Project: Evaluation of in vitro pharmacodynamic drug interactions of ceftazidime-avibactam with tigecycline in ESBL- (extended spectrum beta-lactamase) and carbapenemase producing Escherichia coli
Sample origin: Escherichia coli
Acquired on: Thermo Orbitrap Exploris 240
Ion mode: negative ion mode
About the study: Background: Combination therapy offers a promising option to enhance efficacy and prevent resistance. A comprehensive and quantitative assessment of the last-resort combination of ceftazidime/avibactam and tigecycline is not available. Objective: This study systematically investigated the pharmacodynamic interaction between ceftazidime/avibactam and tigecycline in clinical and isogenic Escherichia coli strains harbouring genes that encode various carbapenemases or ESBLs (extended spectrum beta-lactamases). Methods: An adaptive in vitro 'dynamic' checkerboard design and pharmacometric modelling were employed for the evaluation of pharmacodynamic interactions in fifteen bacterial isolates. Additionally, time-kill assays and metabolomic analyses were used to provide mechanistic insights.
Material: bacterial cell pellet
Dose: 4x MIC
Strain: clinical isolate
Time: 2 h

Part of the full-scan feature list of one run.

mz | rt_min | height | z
746.101 | 11.48 | 2.2e5 | 2
831.137 | 11.48 | 1.8e5 | 1
814.171 | 11.48 | 1.2e5 | -
246.975 | 11.48 | 1.1e5 | -
754.087 | 11.48 | 8.1e4 | 2
404.554 | 11.49 | 1.9e5 | 2
457.106 | 11.49 | 1.4e5 | -
414.547 | 11.49 | 1.3e5 | -
363.056 | 11.49 | 7.4e4 | -
325.115 | 11.49 | 7.2e4 | -
128.035 | 11.50 | 2.1e6 | 1
150.059 | 11.50 | 8.2e5 | -
106.070 | 11.50 | 4.8e5 | -
808.118 | 11.50 | 4.3e5 | 1
152.060 | 11.50 | 1.7e5 | -
217.083 | 11.50 | 1.2e5 | -
757.092 | 11.50 | 8.9e4 | 2
183.971 | 11.51 | 1.9e6 | 1
102.056 | 11.51 | 1.3e6 | 1
133.052 | 11.51 | 9.1e5 | -
320.098 | 11.51 | 7.1e5 | 1
136.044 | 11.51 | 5.7e5 | -
168.028 | 11.51 | 5.4e5 | 1
331.055 | 11.51 | 4.6e5 | 1
165.960 | 11.51 | 2.5e5 | -
336.072 | 11.51 | 2.2e5 | -
100.934 | 11.51 | 2.2e5 | -
184.971 | 11.51 | 2.1e5 | -
227.961 | 11.51 | 1.9e5 | -
173.045 | 11.51 | 1.5e5 | -
170.092 | 11.51 | 1.3e5 | -
243.977 | 11.51 | 1.1e5 | -
181.976 | 11.51 | 1.1e5 | -
205.036 | 11.51 | 9.6e4 | -
830.100 | 11.51 | 8.4e4 | -
245.971 | 11.52 | 1.8e6 | -
315.081 | 11.52 | 1.5e6 | 1
337.063 | 11.52 | 4.8e5 | 1
187.984 | 11.52 | 4.4e5 | -
250.988 | 11.52 | 4.4e5 | -
